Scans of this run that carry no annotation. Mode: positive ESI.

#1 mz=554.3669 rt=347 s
102.064 31
103.074 100
117.092 90
121.088 45
133.087 55
135.104 35
139.076 36
143.086 30
156.129 43
159.120 34
161.117 86
175.132 30
179.130 28
191.127 47
195.097 33
195.134 34
205.204 40
216.130 40
223.139 42
239.136 32
249.174 44
258.202 40
288.932 29
316.212 28
326.193 30
347.186 32
373.206 29
460.965 34
493.296 36
505.308 37
522.939 32
549.811 32
551.331 30
551.394 45
552.320 31
552.521 30

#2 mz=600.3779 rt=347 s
87.043 12
103.075 19
117.093 8
118.097 9
131.103 8
147.100 8
177.106 8
190.153 8
191.141 8
199.100 10
205.141 11
225.125 12
253.168 10
267.161 9
275.084 11
277.204 9
299.185 10
371.276 8
385.153 11
391.850 8
395.226 8
426.837 8
493.294 8
519.071 9
535.283 9
551.354 11
565.921 14
566.312 11
579.339 8
583.345 9
585.371 9
597.393 10
597.897 14
597.945 8
598.405 8
600.375 100

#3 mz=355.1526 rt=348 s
81.067 7
99.081 6
141.133 7
142.935 6
153.121 9
190.948 8
199.105 4
268.142 3
297.201 8
311.099 8
312.193 3
342.123 3
353.256 13
355.153 100

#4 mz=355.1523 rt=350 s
109.105 3
155.173 8
181.127 11
218.194 4
244.095 9
262.226 8
263.079 5
271.245 6
280.232 5
281.244 7
288.926 4
289.219 8
291.193 7
297.204 3
308.911 5
330.190 4
333.184 5
337.271 8
353.220 8
355.152 100

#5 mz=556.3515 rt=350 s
89.059 14
99.081 5
103.074 13
104.076 5
117.093 26
131.106 12
133.081 5
169.111 7
176.108 7
183.100 4
186.121 5
191.125 5
208.135 8
209.061 5
217.153 6
244.038 5
253.183 5
257.160 5
260.167 6
275.152 5
301.922 6
363.274 7
371.223 6
380.084 7
383.357 5
384.316 5
413.282 5
445.280 5
493.300 6
533.330 7
539.362 5
540.411 6
553.338 6
553.371 9
554.375 21
556.352 100

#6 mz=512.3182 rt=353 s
89.060 12
103.070 9
104.084 8
114.088 9
117.094 12
147.099 9
151.067 10
155.014 10
162.119 10
177.108 9
184.106 9
189.111 8
196.101 8
205.144 12
308.929 13
311.183 11
321.903 8
345.185 9
357.229 10
385.024 12
388.247 8
400.830 10
419.925 9
428.162 9
454.961 8
463.295 9
495.363 9
498.486 9
500.993 12
505.811 9
507.495 18
508.007 15
509.316 8
509.826 9
510.311 18
512.324 100

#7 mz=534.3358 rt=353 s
89.059 18
103.075 25
117.091 36
131.120 16
205.144 12
233.186 15
259.154 11
265.139 11
269.176 23
271.928 18
289.186 16
299.162 12
315.028 26
337.274 16
354.791 15
358.170 15
359.853 14
367.152 12
384.181 20
387.142 14
389.218 12
410.362 14
427.980 15
429.852 13
446.270 18
460.234 16
487.823 16
498.454 19
506.360 20
510.754 23
516.199 13
522.427 14
531.820 15
531.870 22
532.662 15
534.341 100

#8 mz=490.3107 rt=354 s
95.084 50
103.074 61
117.093 88
135.101 54
147.115 63
174.025 48
180.958 39
193.135 56
201.132 54
219.175 46
233.075 48
248.943 54
299.106 38
314.091 56
341.183 65
343.211 46
345.192 64
347.666 70
373.709 44
376.212 44
389.818 60
411.827 40
426.096 48
429.833 53
433.277 37
451.765 73
461.816 95
487.296 85
487.802 54
487.941 100
488.782 47

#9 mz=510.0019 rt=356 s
95.089 24
103.083 38
105.067 29
111.079 25
162.124 40
190.181 32
197.079 24
205.950 25
213.033 32
217.096 36
232.165 24
249.188 32
261.090 31
284.049 31
316.283 24
338.273 53
339.264 36
339.291 36
349.246 31
353.193 30
365.142 25
385.256 32
386.278 43
400.248 28
423.162 29
431.175 28
435.982 30
441.483 28
450.227 33
454.258 25
467.191 26
490.259 29
493.795 28
494.283 31
499.515 41
507.498 100

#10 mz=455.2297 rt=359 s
101.060 42
103.084 26
107.069 20
107.085 31
143.040 32
225.009 100
226.010 51
229.112 23
233.065 31
261.173 24
262.916 20
269.039 33
275.226 31
284.184 39
287.043 26
287.093 39
287.134 34
288.183 28
289.162 30
314.280 35
315.152 26
331.139 21
331.211 24
337.222 28
349.235 80
392.821 43
407.844 48
413.173 37
429.161 43
429.822 26
431.177 22
435.138 32
438.329 28
446.188 28
449.316 21
453.264 93

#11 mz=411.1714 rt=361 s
115.080 3
116.985 2
121.065 3
225.149 8
234.130 2
241.156 2
243.158 13
250.025 2
259.158 2
261.171 4
262.180 2
269.177 7
275.887 2
279.125 3
279.184 5
282.146 4
287.188 12
293.095 3
304.903 2
305.201 4
306.200 4
313.205 11
319.144 3
329.877 2
331.215 28
333.254 2
349.226 10
350.261 3
368.890 3
373.213 3
391.276 2
393.166 29
394.159 10
402.158 3
409.254 4
411.171 100

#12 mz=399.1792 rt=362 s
140.070 4
212.013 5
225.101 4
238.138 4
241.106 5
261.063 5
265.117 4
283.166 4
296.295 4
297.818 4
306.114 5
307.142 4
311.716 2
314.349 2
315.843 3
318.313 5
331.220 2
335.253 3
336.327 5
344.815 3
358.891 4
367.023 2
368.872 5
370.877 6
381.320 4
383.263 6
397.289 35
399.178 100

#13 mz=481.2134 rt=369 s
102.068 3
167.065 2
199.062 2
211.180 3
225.149 5
226.151 2
243.161 8
259.153 5
261.170 11
265.162 3
269.175 6
269.243 3
277.171 3
279.181 6
281.185 2
285.862 2
287.186 4
313.196 4
320.934 3
331.216 5
344.854 2
349.225 2
357.228 3
365.140 4
375.244 9
376.245 4
387.658 3
388.861 3
399.236 2
401.256 10
401.319 3
402.254 3
419.269 20
420.185 2
420.267 4
481.215 100

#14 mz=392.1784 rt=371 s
99.005 32
99.118 24
117.092 15
123.077 24
144.067 43
154.936 32
172.950 47
190.954 63
192.874 35
209.961 29
243.085 28
310.832 48
313.147 44
335.207 22
344.884 34
350.075 5
359.282 36
362.000 48
369.170 28
369.436 11
371.750 18
373.154 33
373.736 6
382.842 34
387.166 100
390.272 26

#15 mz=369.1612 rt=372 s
136.921 10
136.948 6
154.935 10
172.939 24
190.955 24
191.952 7
208.963 9
209.824 3
253.184 16
277.209 6
285.190 8
290.779 4
321.119 5
327.191 7
328.203 6
335.288 9
344.871 4
347.168 2
351.145 11
351.192 9
353.160 5
366.296 12
367.265 7
367.292 7
369.162 100

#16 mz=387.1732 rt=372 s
88.094 9
172.940 4
189.099 4
190.954 27
220.818 5
245.148 6
255.216 7
271.223 8
285.225 6
329.212 9
333.138 9
349.855 5
351.064 4
353.199 5
359.870 6
368.890 5
369.161 100
369.232 5
370.167 13
371.160 9
371.281 5
372.163 5
385.274 7
387.173 50

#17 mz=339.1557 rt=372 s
95.103 3
109.100 12
142.935 8
196.915 15
257.180 9
274.905 9
281.214 9
296.299 40
302.076 7
337.116 31
337.160 9
337.201 8
337.251 12
339.157 100

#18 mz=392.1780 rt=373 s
163.147 36
172.940 57
190.952 54
192.878 22
197.992 43
212.958 26
271.203 30
283.118 27
285.240 8
290.844 34
313.345 30
318.847 22
330.890 5
335.852 14
343.904 24
348.173 27
351.151 25
353.168 20
367.207 24
367.353 30
367.907 22
368.667 39
369.158 37
373.155 31
380.916 19
387.133 20
387.174 100
389.173 52

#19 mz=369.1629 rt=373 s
99.119 10
115.078 9
159.030 2
172.948 4
174.089 9
190.953 13
192.946 11
193.955 9
201.130 4
208.964 4
239.928 9
313.948 4
315.884 4
316.021 3
317.165 6
317.210 6
317.844 5
319.191 6
322.308 9
323.317 6
328.059 9
329.823 3
329.939 2
331.214 6
345.171 2
346.863 2
351.154 14
358.241 7
367.314 6
369.162 100

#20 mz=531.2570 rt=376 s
133.084 4
133.096 3
142.938 4
165.130 5
169.085 4
255.230 3
257.265 4
271.152 4
309.275 10
318.195 4
321.930 3
334.857 4
345.191 4
357.685 4
366.873 4
374.042 4
388.851 4
391.779 5
394.173 4
411.306 11
414.234 4
415.276 8
418.328 5
427.305 4
445.191 4
446.865 4
451.354 14
452.301 4
452.359 6
452.801 4
495.038 6
498.502 4
507.499 7
519.493 6
529.237 5
531.256 100

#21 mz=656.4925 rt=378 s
133.086 39
145.086 32
157.124 31
169.201 29
183.100 27
203.142 24
215.171 27
241.217 25
255.236 25
257.239 33
273.213 22
279.220 24
283.178 32
289.170 25
295.172 27
319.263 27
357.220 23
360.143 25
375.245 28
391.327 25
403.299 31
434.238 36
461.171 32
473.346 24
505.512 30
521.151 25
557.826 26
561.407 34
562.406 24
602.649 30
609.179 30
638.220 22
640.452 29
641.443 28
653.422 43
656.492 100

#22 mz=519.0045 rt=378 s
91.054 26
103.074 33
183.043 18
201.101 19
233.070 18
234.074 15
241.203 20
245.930 15
256.151 17
273.127 17
284.134 18
301.032 17
301.171 29
331.702 20
361.932 17
369.049 16
371.356 26
398.230 16
411.355 15
414.847 18
415.240 24
420.169 17
431.934 16
444.762 17
448.847 18
496.209 19
497.128 16
499.004 17
507.500 100
508.010 19
509.990 50
516.467 16
516.788 23
517.317 19
517.369 20
517.419 21

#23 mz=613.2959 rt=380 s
158.961 4
177.114 4
181.119 4
189.054 8
215.062 4
225.152 5
231.062 6
233.070 18
235.072 4
251.078 6
255.227 4
277.094 8
287.186 6
291.231 4
303.113 8
313.212 12
317.133 4
331.217 6
342.198 4
371.248 4
379.164 4
383.816 5
401.265 6
419.272 6
434.325 4
436.823 4
445.286 9
469.361 4
489.339 4
497.360 5
533.336 25
534.347 13
535.351 5
556.059 4
610.014 6
613.296 100

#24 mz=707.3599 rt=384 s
90.069 2
117.089 2
133.086 2
140.040 2
177.110 2
177.183 2
227.193 2
236.988 2
253.197 2
265.100 2
348.805 2
353.195 2
390.296 2
393.294 2
443.189 1
456.192 3
514.279 2
516.266 2
523.494 2
553.431 2
558.267 1
584.767 2
587.407 15
588.361 2
588.414 6
590.138 2
603.409 2
604.004 2
627.463 4
663.732 2
685.418 2
697.831 2
704.921 2
705.171 2
705.516 2
707.362 100

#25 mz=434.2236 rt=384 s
107.093 13
169.997 9
183.073 8
229.071 9
235.990 6
247.240 11
293.143 16
316.272 3
320.083 13
323.198 6
347.130 7
358.158 7
363.163 15
384.031 6
399.163 6
401.265 10
409.198 6
415.311 11
416.222 81
417.225 11
417.343 4
418.225 8
429.168 5
431.769 11
432.083 10
432.277 5
432.361 4
434.228 100

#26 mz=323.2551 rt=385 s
115.106 8
153.091 10
157.104 8
163.147 9
193.127 10
233.074 8
239.134 10
251.073 11
265.951 10
289.146 9
321.167 8
321.231 4
323.254 100

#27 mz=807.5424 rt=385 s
125.092 2
135.019 4
186.138 2
191.108 2
233.111 2
282.201 2
283.264 2
307.133 2
309.287 2
344.228 2
353.217 2
365.685 2
390.303 2
392.852 3
426.223 2
460.779 3
485.283 2
510.217 2
513.585 2
525.282 2
578.987 2
588.156 2
614.376 4
633.737 4
657.221 3
683.403 3
714.784 2
728.687 2
738.251 3
746.688 2
755.403 2
763.417 2
803.594 3
804.577 3
805.587 2
807.542 100

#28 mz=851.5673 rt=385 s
165.945 11
226.960 12
309.219 10
312.224 12
333.055 19
380.888 19
383.182 14
388.774 13
395.264 9
482.998 10
525.083 11
527.366 15
531.401 10
563.273 13
610.991 13
630.919 10
657.070 13
658.388 15
670.344 18
675.973 10
676.989 14
679.485 21
679.791 19
685.854 10
751.484 19
751.704 10
766.513 9
776.507 12
795.591 10
807.988 11
827.434 17
835.348 12
847.627 11
849.462 21
849.511 18
851.575 100

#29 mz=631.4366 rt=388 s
103.074 8
109.099 5
111.079 7
177.109 6
195.127 5
219.085 5
227.201 28
228.204 4
233.063 4
234.173 4
276.112 4
281.175 4
309.855 4
326.251 6
327.245 7
331.216 4
347.218 4
349.180 5
365.172 5
417.199 4
420.804 4
431.289 4
463.257 4
477.469 4
484.103 6
514.718 6
599.365 6
606.356 6
608.369 4
608.846 4
619.400 5
628.399 4
629.286 4
629.380 6
629.422 5
631.439 100

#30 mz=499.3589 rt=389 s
86.104 4
89.062 8
91.078 4
97.109 4
101.064 6
117.091 9
133.084 6
135.117 5
139.051 5
161.114 4
188.104 4
217.104 4
221.135 6
232.134 3
239.150 4
250.177 4
265.168 7
287.177 5
295.112 4
297.338 5
298.688 5
301.300 4
329.401 4
333.196 10
377.214 5
384.829 4
413.926 4
451.161 6
455.203 3
460.251 4
465.298 4
469.296 4
475.296 4
496.412 5
497.351 10
499.363 100

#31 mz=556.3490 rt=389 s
89.075 5
90.060 4
97.102 6
133.090 6
166.093 4
177.110 9
179.117 5
222.152 5
227.201 34
228.242 6
229.071 4
240.157 4
252.155 9
261.074 5
271.146 4
302.247 5
303.128 4
316.224 5
322.307 4
327.200 5
333.189 5
415.687 6
419.226 6
461.276 5
486.321 5
509.782 5
519.014 4
525.289 5
529.952 5
530.313 5
540.473 6
545.854 9
553.343 15
553.858 11
554.371 19
556.349 100

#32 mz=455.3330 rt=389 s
89.062 18
123.079 15
169.198 13
175.936 9
193.109 7
213.236 17
214.224 9
233.069 10
239.231 9
261.061 14
267.177 9
304.182 11
315.344 8
344.078 8
368.257 12
368.870 13
373.221 9
377.217 13
379.161 10
379.212 7
385.148 12
386.185 22
399.271 13
404.671 12
406.875 9
409.190 7
415.181 11
418.007 8
423.832 10
433.196 14
433.390 8
434.202 19
435.204 16
437.189 8
453.226 16
455.334 100

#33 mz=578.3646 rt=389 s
104.081 6
131.066 4
175.007 4
177.106 5
181.170 6
227.199 100
228.202 20
228.231 4
233.071 6
309.192 4
331.186 4
353.829 4
381.807 4
399.349 4
402.223 5
413.052 6
423.824 5
432.479 5
437.193 5
520.345 7
575.388 7
575.858 4
576.377 8

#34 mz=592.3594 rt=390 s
95.086 3
103.078 4
133.086 13
146.090 5
183.178 3
227.200 56
228.206 10
237.109 4
241.213 3
253.169 4
256.164 4
319.181 3
325.702 4
331.975 3
332.850 4
347.215 3
407.222 3
409.382 3
453.214 5
468.925 3
479.119 3
492.809 3
499.716 5
531.352 4
532.382 3
547.352 5
548.371 3
565.298 3
577.946 5
589.387 16
589.876 17
590.395 12
592.362 100

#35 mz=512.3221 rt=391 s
89.062 5
113.135 5
131.103 4
133.089 9
203.165 5
221.137 5
227.200 17
240.118 7
261.135 4
287.157 6
293.086 6
303.182 9
305.167 4
315.180 4
316.226 6
321.132 4
327.206 5
347.274 4
350.864 4
369.192 4
373.209 5
376.884 4
381.701 5
417.193 5
428.233 4
498.483 11
501.044 5
501.326 5
507.494 18
507.663 7
509.312 5
509.813 7
510.324 10
512.325 100

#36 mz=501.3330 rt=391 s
89.062 100
113.129 34
133.089 31
162.118 30
193.033 39
197.013 32
197.085 40
200.910 35
227.208 85
250.067 46
253.098 41
269.123 39
277.101 29
283.261 34
305.182 32
326.232 42
329.185 45
341.207 32
375.195 37
388.229 33
392.851 31
397.254 29
399.831 42
407.345 45
407.866 37
413.276 34
415.188 36
444.248 40
454.765 34
461.018 34
462.258 39
468.297 45
472.183 47
476.280 94
498.301 37
499.376 35

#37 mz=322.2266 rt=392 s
91.085 23
112.028 23
123.154 21
145.102 30
151.038 17
167.017 29
177.164 17
211.207 38
217.125 26
223.048 18
229.212 19
250.933 20
251.906 22
265.148 25
285.175 43
285.256 19
290.051 13
299.130 5
299.909 32
303.183 47
303.239 24
320.225 11
322.224 100

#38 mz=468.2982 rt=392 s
86.104 11
107.128 17
133.085 31
134.088 13
145.099 16
169.176 18
170.983 18
175.092 15
188.099 12
205.144 13
227.197 17
241.215 14
244.170 11
245.069 17
258.253 13
265.163 15
275.716 11
283.174 79
284.183 38
337.143 16
347.247 17
351.868 25
379.149 17
384.242 14
390.259 11
391.137 17
399.260 16
402.299 11
405.857 13
435.771 12
451.365 16
452.376 14
460.263 13
465.399 12
465.803 33
468.298 100

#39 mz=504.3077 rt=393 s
95.087 3
103.073 8
133.085 3
183.176 5
203.094 7
227.200 78
228.201 12
231.120 4
247.119 5
301.193 4
493.263 3
495.462 3
501.288 5
501.342 31
501.797 7
501.833 4
502.347 15
504.306 100

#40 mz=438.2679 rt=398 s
161.064 19
183.172 41
198.943 15
227.199 86
228.214 17
239.169 15
247.171 13
253.116 10
255.171 13
256.230 15
261.140 14
267.174 13
283.260 15
303.107 11
315.219 32
316.222 16
333.229 14
336.241 11
383.183 12
391.216 12
395.180 35
397.185 11
401.269 13
408.870 15
413.120 11
413.181 18
414.189 11
415.017 18
419.234 14
421.372 17
422.240 15
422.350 14
433.167 13
435.788 16
436.259 11
438.269 100

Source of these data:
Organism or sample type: Homo sapiens
Mass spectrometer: maXis
Material: facial skin swab
Method: C18 reverse phase, ESI positive, maXis
Extract: ethanol-water 1:1
Clinical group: healthy
Dataset: Shiseido skin samples
